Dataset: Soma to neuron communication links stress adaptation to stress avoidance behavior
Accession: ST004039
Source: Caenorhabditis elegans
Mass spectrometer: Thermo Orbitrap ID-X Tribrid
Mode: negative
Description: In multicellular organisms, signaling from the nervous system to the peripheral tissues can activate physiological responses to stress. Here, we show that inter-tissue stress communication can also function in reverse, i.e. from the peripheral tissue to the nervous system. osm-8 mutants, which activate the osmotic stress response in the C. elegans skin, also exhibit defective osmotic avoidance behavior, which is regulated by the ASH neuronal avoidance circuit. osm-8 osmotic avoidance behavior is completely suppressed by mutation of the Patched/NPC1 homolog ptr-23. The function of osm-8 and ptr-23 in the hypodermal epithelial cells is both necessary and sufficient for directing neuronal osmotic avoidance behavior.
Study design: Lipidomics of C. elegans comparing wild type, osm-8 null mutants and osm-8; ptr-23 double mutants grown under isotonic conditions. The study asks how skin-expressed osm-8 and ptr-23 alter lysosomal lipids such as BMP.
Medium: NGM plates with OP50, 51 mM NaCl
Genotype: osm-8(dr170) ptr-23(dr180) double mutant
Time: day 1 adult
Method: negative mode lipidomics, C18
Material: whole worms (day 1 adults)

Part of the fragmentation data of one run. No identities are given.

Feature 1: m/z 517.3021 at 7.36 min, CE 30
Product m/z: 57.309 59.014 83.051 195.039 199.412
Relative intensity: 42 100 38 41 44

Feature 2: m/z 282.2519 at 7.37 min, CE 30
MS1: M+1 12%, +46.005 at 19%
Product m/z: 112.917 218.946 282.252
Relative intensity: 5 6 100

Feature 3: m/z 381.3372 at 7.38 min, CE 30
Product m/z: 81.922 148.878 190.047 359.154 381.341
Relative intensity: 16 17 17 19 100

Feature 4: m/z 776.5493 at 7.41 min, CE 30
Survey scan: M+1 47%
Product m/z: 86.284 329.792 776.551
Relative intensity: 5 1 100

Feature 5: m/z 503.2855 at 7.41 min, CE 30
Product m/z: 59.014 97.066 112.985 197.176 239.733
Relative intensity: 100 41 36 37 35

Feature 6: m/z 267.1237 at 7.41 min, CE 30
Product m/z: 62.699 75.344 88.495 112.790 130.707 142.648 173.828
Relative intensity: 99 84 84 88 95 82 100

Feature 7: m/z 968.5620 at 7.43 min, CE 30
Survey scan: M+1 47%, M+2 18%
Product m/z: 141.016 172.244 217.004 227.616
Relative intensity: 100 13 26 12

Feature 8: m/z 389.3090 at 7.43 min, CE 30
Product m/z: 59.014 87.009 111.045 143.071
Relative intensity: 100 10 7 7

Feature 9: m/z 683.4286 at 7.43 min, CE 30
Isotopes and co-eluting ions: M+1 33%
Product m/z: 91.317
Relative intensity: 100

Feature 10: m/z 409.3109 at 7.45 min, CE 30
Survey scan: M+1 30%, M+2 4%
Product m/z: 100.810 122.165 355.221 409.311
Relative intensity: 1 1 1 100

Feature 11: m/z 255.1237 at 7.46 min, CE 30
Product m/z: 97.067 255.126
Relative intensity: 100 96

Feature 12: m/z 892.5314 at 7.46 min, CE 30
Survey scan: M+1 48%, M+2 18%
Product m/z: 141.017 196.210 301.219 514.384
Relative intensity: 100 5 8 5

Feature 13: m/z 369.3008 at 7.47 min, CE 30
Product m/z: 59.014 85.703 263.265 369.304
Relative intensity: 60 27 26 100

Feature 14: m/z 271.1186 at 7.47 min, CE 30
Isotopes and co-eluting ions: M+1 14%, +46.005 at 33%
Product m/z: 59.014 87.009 107.145 183.103 213.151 271.121
Relative intensity: 33 30 19 26 23 100

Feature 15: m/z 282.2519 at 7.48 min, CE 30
Product m/z: 99.044 223.871 226.090 282.252
Relative intensity: 10 7 6 100

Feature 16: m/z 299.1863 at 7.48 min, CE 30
Product m/z: 51.058 59.014 87.009 148.938 217.004 274.829 288.755 299.189
Relative intensity: 37 86 39 24 52 28 31 100

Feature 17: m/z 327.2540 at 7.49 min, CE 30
Product m/z: 59.014 75.009 87.010 132.965 208.797 270.147 309.242 327.257
Relative intensity: 50 15 16 15 15 16 26 100

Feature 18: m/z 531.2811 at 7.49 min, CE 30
Product m/z: 59.014 106.508 144.336 149.997 427.601
Relative intensity: 100 52 38 41 48

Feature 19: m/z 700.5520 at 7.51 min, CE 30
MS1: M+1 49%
Product m/z: 74.025 418.999 642.248 687.093 700.555
Relative intensity: 18 13 15 16 100

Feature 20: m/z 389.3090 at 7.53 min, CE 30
Product m/z: 59.014 73.480 144.618 271.466 272.659 330.335
Relative intensity: 100 6 6 5 7 6

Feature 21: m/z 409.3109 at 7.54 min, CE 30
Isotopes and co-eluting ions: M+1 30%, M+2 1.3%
Product m/z: 78.119 183.421 215.127 271.176 290.137
Relative intensity: 80 100 96 82 98

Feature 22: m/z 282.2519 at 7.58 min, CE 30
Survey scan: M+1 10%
Product m/z: 103.142 153.080 282.252
Relative intensity: 6 7 100

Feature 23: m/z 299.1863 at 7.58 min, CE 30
Product m/z: 57.035 59.014 87.009 217.002 299.190
Relative intensity: 29 78 53 39 100

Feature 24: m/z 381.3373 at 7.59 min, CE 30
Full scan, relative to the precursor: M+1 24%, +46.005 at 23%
Product m/z: 67.450 68.533 69.582 101.769 130.570 130.706 142.796 176.887 255.612 381.340
Relative intensity: 13 12 12 10 10 10 12 14 12 100

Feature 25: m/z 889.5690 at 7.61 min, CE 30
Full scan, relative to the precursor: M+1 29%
Product m/z: 142.069 168.044 224.069 259.239 301.219 302.220 303.232 304.236 305.241 306.245 622.789 815.532
Relative intensity: 10 15 11 14 54 63 100 99 36 19 9 21

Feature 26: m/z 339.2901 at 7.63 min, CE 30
Product m/z: 138.971 339.290
Relative intensity: 7 100

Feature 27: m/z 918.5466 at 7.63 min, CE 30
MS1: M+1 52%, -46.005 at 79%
Product m/z: 105.135 141.017 348.453 686.391
Relative intensity: 8 100 8 9

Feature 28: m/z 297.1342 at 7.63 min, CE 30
Product m/z: 59.014
Relative intensity: 100

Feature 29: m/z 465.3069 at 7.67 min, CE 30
Product m/z: 59.014 71.715 74.651 110.728 131.525 259.755
Relative intensity: 100 21 22 22 23 21

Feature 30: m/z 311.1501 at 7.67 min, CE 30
Product m/z: 67.890 169.188
Relative intensity: 87 100

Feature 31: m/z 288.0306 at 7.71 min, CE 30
Product m/z: 59.014 172.878 203.973 227.973 228.980
Relative intensity: 100 2 13 15 6

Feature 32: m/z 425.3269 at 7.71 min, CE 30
Product m/z: 59.014 69.980 77.072 200.120 213.861 242.091 317.807 425.328
Relative intensity: 48 28 25 29 30 28 33 100

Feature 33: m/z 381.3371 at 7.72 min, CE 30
Product m/z: 59.808 129.582 381.341
Relative intensity: 12 9 100

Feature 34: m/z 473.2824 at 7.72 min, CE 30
Product m/z: 57.035 59.014 87.009 440.761 473.282
Relative intensity: 7 33 14 7 100

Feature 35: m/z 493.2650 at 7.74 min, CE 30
Product m/z: 56.071 59.014 97.066 140.035
Relative intensity: 35 100 49 49

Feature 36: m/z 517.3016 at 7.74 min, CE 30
Product m/z: 57.472 59.014 59.724 60.497 60.565 79.505 100.666 210.818 214.391 372.464
Relative intensity: 30 100 31 30 34 30 35 35 32 35

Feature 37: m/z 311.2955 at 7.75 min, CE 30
Product m/z: 87.009 311.296
Relative intensity: 7 100

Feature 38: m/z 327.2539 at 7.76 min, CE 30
Product m/z: 57.035 59.014 87.009 113.061 327.257
Relative intensity: 26 34 28 27 100

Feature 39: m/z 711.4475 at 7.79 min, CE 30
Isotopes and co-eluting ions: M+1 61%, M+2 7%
Product m/z: 128.117 166.085 266.707 421.100
Relative intensity: 71 81 76 100

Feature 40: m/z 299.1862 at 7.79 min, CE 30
Product m/z: 57.035 59.014 87.009 91.860 113.062 174.844 217.003 245.814 281.212 299.189
Relative intensity: 55 78 65 35 47 36 66 32 52 100

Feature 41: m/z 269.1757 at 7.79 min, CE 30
Product m/z: 72.993 269.178
Relative intensity: 69 100

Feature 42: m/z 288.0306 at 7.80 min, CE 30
Product m/z: 59.014 99.045 185.963 203.973 227.973 228.983
Relative intensity: 100 2 4 11 17 4

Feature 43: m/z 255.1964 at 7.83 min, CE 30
Product m/z: 87.009 255.197
Relative intensity: 7 100

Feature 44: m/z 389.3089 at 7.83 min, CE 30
Product m/z: 59.014 87.009 99.059 329.161
Relative intensity: 100 6 5 7

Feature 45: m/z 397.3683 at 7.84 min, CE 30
Product m/z: 59.014 100.952 153.044 209.155 351.365 397.372
Relative intensity: 9 7 7 11 12 100

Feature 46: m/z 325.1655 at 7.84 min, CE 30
Product m/z: 294.944
Relative intensity: 100

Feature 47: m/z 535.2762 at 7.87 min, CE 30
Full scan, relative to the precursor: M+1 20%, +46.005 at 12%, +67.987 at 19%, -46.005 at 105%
Product m/z: 59.014 61.901 90.123 97.066 171.923 212.182
Relative intensity: 100 39 40 61 44 50

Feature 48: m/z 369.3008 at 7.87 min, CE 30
Product m/z: 59.014 69.238 75.731 369.298
Relative intensity: 66 31 27 100

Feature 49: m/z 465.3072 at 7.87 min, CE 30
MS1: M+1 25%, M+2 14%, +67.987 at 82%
Product m/z: 59.014 183.029 250.885 342.793 403.155
Relative intensity: 100 26 28 25 27

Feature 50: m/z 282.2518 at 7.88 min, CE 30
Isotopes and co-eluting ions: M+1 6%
Product m/z: 56.936 140.054 177.097 274.995 282.252
Relative intensity: 7 6 6 7 100

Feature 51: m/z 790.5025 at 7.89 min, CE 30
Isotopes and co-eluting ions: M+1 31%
Product m/z: 98.100 257.229 279.233 280.237 281.245 301.218 302.221 769.667
Relative intensity: 10 15 91 100 59 60 20 10
